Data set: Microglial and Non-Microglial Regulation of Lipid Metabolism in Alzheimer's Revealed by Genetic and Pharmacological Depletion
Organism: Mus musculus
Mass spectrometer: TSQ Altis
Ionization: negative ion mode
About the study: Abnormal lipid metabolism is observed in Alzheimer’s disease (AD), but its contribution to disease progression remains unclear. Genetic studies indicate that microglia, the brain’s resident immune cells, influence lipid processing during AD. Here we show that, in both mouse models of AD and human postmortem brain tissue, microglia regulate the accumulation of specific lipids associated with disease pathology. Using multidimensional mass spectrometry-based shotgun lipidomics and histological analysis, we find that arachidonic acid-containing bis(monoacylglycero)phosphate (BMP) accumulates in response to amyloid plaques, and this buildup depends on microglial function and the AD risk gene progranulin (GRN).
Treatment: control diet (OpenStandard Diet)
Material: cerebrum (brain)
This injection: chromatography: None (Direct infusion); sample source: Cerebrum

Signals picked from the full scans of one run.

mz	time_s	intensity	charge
605.8	3	2.4e4	-
930.2	3	1.7e4	-
624.0	3	1.3e4	-
622.6	4	3.2e4	-
672.0	4	2.5e4	-
869.7	4	2.5e4	-
780.7	5	5.1e4	-
826.9	5	2.8e4	-
801.4	5	2.1e4	-
649.6	6	3.8e4	-
988.5	6	3.0e4	-
781.2	6	2.7e4	-
884.4	6	2.2e4	-
660.5	6	2.2e4	-
704.4	6	1.9e4	-
830.5	6	3.6e4	-
982.2	6	3.1e4	-
917.8	6	2.6e4	-
644.4	6	2.5e4	-
970.0	6	1.9e4	-
809.8	7	4.1e4	-
752.0	7	4.1e4	-
987.8	7	3.4e4	-
614.6	7	3.0e4	-
912.5	7	2.3e4	-
828.3	7	2.3e4	-
786.1	8	2.5e4	-
927.2	8	2.5e4	-
611.6	8	2.4e4	-
662.5	8	2.3e4	-
829.0	8	2.2e4	-
700.3	9	4.5e4	-
636.2	9	4.1e4	-
729.8	9	4.0e4	-
981.5	9	3.9e4	-
793.9	9	3.1e4	-
621.7	9	2.1e4	-
982.8	9	2.0e4	-
723.5	10	5.5e4	-
694.9	10	4.5e4	-
919.3	10	4.2e4	-
685.7	10	3.9e4	-
805.2	10	3.5e4	-
902.8	10	3.4e4	-
619.0	10	2.9e4	-
893.1	10	2.8e4	-
905.0	10	2.7e4	-
758.5	10	2.6e4	-
973.5	10	2.4e4	-
668.3	10	4.3e4	-
828.2	10	3.5e4	-
908.3	10	3.4e4	-
955.1	10	3.3e4	-
602.3	10	3.2e4	-
898.7	10	3.2e4	-
882.1	10	2.8e4	-
723.9	10	2.8e4	-
956.7	10	2.4e4	-
756.4	10	2.4e4	-
860.2	10	2.3e4	-
929.6	10	2.3e4	-
616.2	10	2.3e4	-
831.7	10	1.7e4	-
901.0	10	1.0e4	-
783.4	11	5.1e4	-
759.5	11	4.5e4	-
920.7	11	4.5e4	-
762.0	11	4.1e4	-
682.4	11	3.8e4	-
655.9	11	3.7e4	-
627.3	11	3.5e4	-
661.1	11	3.4e4	-
845.6	11	2.9e4	-
692.3	11	2.4e4	-
788.1	12	7.4e4	-
743.0	12	6.8e4	-
688.7	12	6.4e4	-
646.9	12	5.2e4	-
767.3	12	4.7e4	-
699.5	12	4.2e4	-
924.2	12	4.1e4	-
706.5	12	4.0e4	-
703.0	12	3.9e4	-
657.9	12	3.8e4	-
785.1	12	3.1e4	-
997.8	12	2.1e4	-
994.0	12	1.6e4	-
693.7	13	6.0e4	-
892.0	13	4.4e4	-
729.2	13	4.3e4	-
909.1	13	4.2e4	-
830.1	13	3.8e4	-
781.6	13	3.6e4	-
776.2	13	3.5e4	-
757.1	14	5.9e4	-
823.1	14	5.1e4	-
669.1	14	3.8e4	-
839.1	14	3.7e4	-
780.6	14	3.7e4	-
806.9	14	3.1e4	-
873.4	14	3.1e4	-
674.3	14	3.0e4	-
975.4	14	2.9e4	-
902.0	14	2.2e4	-
909.8	14	1.6e4	-
885.1	14	6.9e4	-
620.3	14	4.7e4	-
949.6	14	4.3e4	1
731.1	14	4.0e4	-
648.7	14	3.8e4	-
942.9	14	3.4e4	-
966.0	14	3.2e4	-
896.8	14	3.2e4	-
894.1	14	2.4e4	-
999.6	14	1.4e4	-
752.7	15	6.4e4	1
600.6	15	6.0e4	-
688.0	15	5.8e4	-
777.0	15	5.4e4	-
808.7	15	4.7e4	-
701.2	15	4.6e4	-
898.3	15	4.2e4	-
803.5	15	4.0e4	-
982.4	15	3.4e4	-
676.2	15	2.9e4	-
826.6	15	2.7e4	-
721.6	16	6.9e4	-
805.7	16	6.3e4	-
665.4	16	5.7e4	-
674.6	16	5.2e4	-
903.6	16	4.6e4	1
662.5	16	4.4e4	-
827.8	16	4.3e4	-
638.7	16	4.2e4	1
731.9	16	3.8e4	-
953.5	16	3.7e4	-
752.3	17	7.8e4	-
651.4	17	6.4e4	-
719.5	17	6.0e4	-
780.8	17	5.9e4	-
645.6	17	5.4e4	-
673.4	17	5.1e4	-
695.2	17	5.1e4	-
726.1	17	5.1e4	-
845.2	17	4.8e4	-
652.6	17	4.7e4	-
939.4	17	4.6e4	-
956.3	17	4.4e4	-
899.6	17	4.3e4	1
912.9	17	4.2e4	-
921.3	17	3.9e4	-
623.5	17	3.8e4	-
702.7	17	3.7e4	-
894.8	17	3.6e4	-
613.3	17	3.5e4	-
907.4	17	2.6e4	-
998.4	17	2.1e4	-
670.6	18	8.4e4	-
699.1	18	7.5e4	-
651.0	18	6.5e4	-
786.2	18	6.5e4	-
672.6	18	6.2e4	-
648.5	18	6.1e4	-
851.6	18	5.9e4	-
614.8	18	5.8e4	-
715.6	18	5.6e4	-
734.4	18	5.6e4	-
673.8	18	5.4e4	-
718.5	18	4.8e4	-
879.4	18	4.5e4	-
930.0	18	4.2e4	-
922.1	18	4.1e4	-
986.1	18	4.0e4	-
953.2	18	3.8e4	-
994.9	18	3.8e4	-
996.3	18	3.5e4	-
867.7	18	3.3e4	-
978.8	18	3.0e4	-
965.3	18	2.7e4	-
830.9	18	2.7e4	-
744.2	18	8.6e4	-
628.8	18	7.0e4	-
646.0	18	6.1e4	-
706.9	18	5.9e4	-
698.4	18	5.7e4	-
643.6	18	5.0e4	-
888.4	18	4.9e4	-
654.0	18	4.7e4	-
779.2	18	4.6e4	-
829.1	18	4.4e4	-
983.4	18	4.3e4	-
912.1	18	3.9e4	-
936.5	18	3.6e4	-
974.1	18	3.5e4	-
915.7	18	3.2e4	-
989.4	18	3.0e4	-
988.8	18	3.0e4	-
917.0	18	2.8e4	-
684.0	18	2.8e4	-
710.7	19	8.3e4	-
726.9	19	7.6e4	-
719.0	19	6.8e4	-
656.3	19	6.2e4	-
659.0	19	6.1e4	-
631.7	19	6.0e4	-
685.5	19	5.9e4	-
742.2	19	5.6e4	-
660.8	19	5.6e4	-
663.4	19	5.5e4	-
628.5	19	5.4e4	-
690.6	19	5.2e4	-
657.2	19	5.0e4	-
626.0	19	4.9e4	-
741.3	19	4.5e4	-
986.8	19	4.4e4	-
826.8	19	4.0e4	-
998.0	19	4.0e4	-
615.2	19	4.0e4	-
980.9	19	3.7e4	-
937.7	19	3.7e4	-
991.5	19	3.4e4	-
893.4	19	3.0e4	-
993.2	19	2.6e4	-
678.1	20	1.0e5	-
786.6	20	9.3e4	1
783.0	20	7.4e4	-
663.0	20	6.4e4	-
878.0	20	6.1e4	-
716.3	20	5.8e4	-
802.9	20	5.7e4	-
815.6	20	5.6e4	-
731.7	20	5.6e4	-
880.1	20	5.4e4	-
968.4	20	5.3e4	1
955.6	20	5.1e4	-
856.4	20	5.0e4	-
743.0	20	4.9e4	-
618.6	20	4.8e4	-
635.7	20	4.4e4	-
679.9	20	4.2e4	-
961.0	20	4.0e4	-
929.5	20	4.0e4	-
980.4	20	3.8e4	-
994.4	20	3.2e4	1
672.9	21	8.8e4	-
666.7	21	8.3e4	-
633.7	21	7.4e4	-
763.7	21	6.7e4	-
905.1	21	6.2e4	-
782.7	21	5.6e4	-
699.8	21	5.4e4	-
609.3	21	5.4e4	-
771.4	21	5.0e4	-
819.6	21	5.0e4	-
670.2	21	4.9e4	-
872.8	21	4.8e4	-
875.9	21	4.7e4	-
641.4	21	4.6e4	-
756.0	21	4.6e4	-
622.9	21	4.5e4	-
901.6	21	4.5e4	-
911.1	21	4.5e4	-
917.8	21	4.4e4	-
865.9	21	4.2e4	-
627.7	21	4.0e4	-
622.1	21	3.9e4	-
607.3	21	3.7e4	-
869.0	21	3.6e4	-
976.1	21	3.2e4	1
914.7	21	3.1e4	-
732.2	22	7.7e4	-
601.8	22	7.3e4	1
694.5	22	7.2e4	-
770.8	22	7.1e4	-
668.7	22	6.8e4	-
610.8	22	6.3e4	-
740.9	22	6.1e4	-
827.3	22	5.8e4	1
651.8	22	5.6e4	-
733.8	22	5.5e4	-
626.8	22	5.5e4	-
806.2	22	5.2e4	-
855.4	22	5.0e4	-
946.6	22	5.0e4	1
892.7	22	5.0e4	-
970.9	22	4.5e4	-
632.9	22	4.5e4	-
881.6	22	4.3e4	-
959.4	22	4.3e4	-
954.0	22	4.1e4	-
601.2	22	3.9e4	-
999.4	22	3.7e4	-
969.9	22	3.7e4	-
901.1	22	2.3e4	-
734.8	22	7.3e4	-
671.5	22	6.2e4	-
716.6	22	6.1e4	-
657.9	22	5.9e4	-
878.7	22	5.8e4	-
650.1	22	5.7e4	-
839.7	22	5.7e4	-
663.8	22	5.2e4	-
739.8	22	4.8e4	-
757.6	22	4.7e4	-
990.0	22	4.5e4	-
703.3	22	4.3e4	-
895.4	22	4.0e4	-
872.1	22	3.8e4	1
639.8	22	3.7e4	-
944.5	22	3.3e4	-
897.0	22	2.9e4	-
658.2	23	8.8e4	-
654.9	23	7.9e4	1
667.5	23	7.9e4	-
691.6	23	7.0e4	-
724.8	23	6.9e4	-
746.9	23	6.8e4	-
906.2	23	6.7e4	1
636.6	23	6.5e4	-
692.8	23	6.5e4	-
806.6	23	6.5e4	-
611.0	23	6.3e4	-
727.6	23	6.1e4	-
649.9	23	6.0e4	-
826.3	23	5.7e4	-
743.6	23	5.6e4	-
812.0	23	5.2e4	-
647.4	23	5.1e4	-
817.8	23	5.0e4	-
669.5	23	4.9e4	-
925.4	23	4.9e4	1
637.3	23	4.5e4	-
903.1	23	4.0e4	-
661.5	23	3.9e4	-
829.6	23	3.9e4	-
951.1	23	3.5e4	-
610.2	23	3.4e4	-
996.9	23	3.2e4	-
954.6	23	3.1e4	-
895.8	23	3.1e4	-
686.0	24	8.5e4	-
691.1	24	7.8e4	-
681.5	24	7.6e4	-
717.1	24	7.3e4	-
700.3	24	7.1e4	-
714.5	24	7.1e4	-
707.4	24	7.0e4	-
791.3	24	6.9e4	-
784.6	24	6.9e4	-
638.3	24	6.4e4	-
732.8	24	6.4e4	-
884.6	24	6.2e4	-
680.3	24	6.2e4	-
620.7	24	6.0e4	-
721.1	24	6.0e4	-
846.3	24	6.0e4	-
609.9	24	5.6e4	-
814.9	24	5.5e4	-
839.2	24	5.4e4	-
787.7	24	5.3e4	-
941.4	24	5.2e4	-
801.7	24	5.2e4	-
618.8	24	4.8e4	-
830.4	24	4.7e4	-
893.8	24	4.7e4	-
940.6	24	4.6e4	-
938.8	24	4.3e4	-
964.8	24	4.2e4	-
896.4	24	4.2e4	-
971.6	24	4.0e4	1
985.4	24	3.5e4	-
945.9	24	2.9e4	-
975.3	24	2.7e4	-
913.8	24	2.6e4	-
750.3	25	9.5e4	-
832.6	25	8.3e4	-
675.2	25	8.2e4	1
718.0	25	7.7e4	-
737.2	25	7.3e4	-
671.8	25	6.9e4	-
812.8	25	6.7e4	-
757.0	25	6.7e4	-
713.9	25	6.7e4	-
766.9	25	6.5e4	-
669.7	25	6.3e4	-
695.8	25	6.1e4	-
793.4	25	5.9e4	-
851.3	25	5.7e4	-
761.1	25	5.7e4	-
664.8	25	5.6e4	-
604.7	25	5.5e4	-
694.0	25	5.5e4	-
714.8	25	5.5e4	-
682.1	25	5.3e4	-
768.9	25	5.3e4	-
616.9	25	5.2e4	-
800.7	25	5.0e4	-
755.9	25	4.8e4	-
797.8	25	4.7e4	-
868.2	25	4.6e4	-
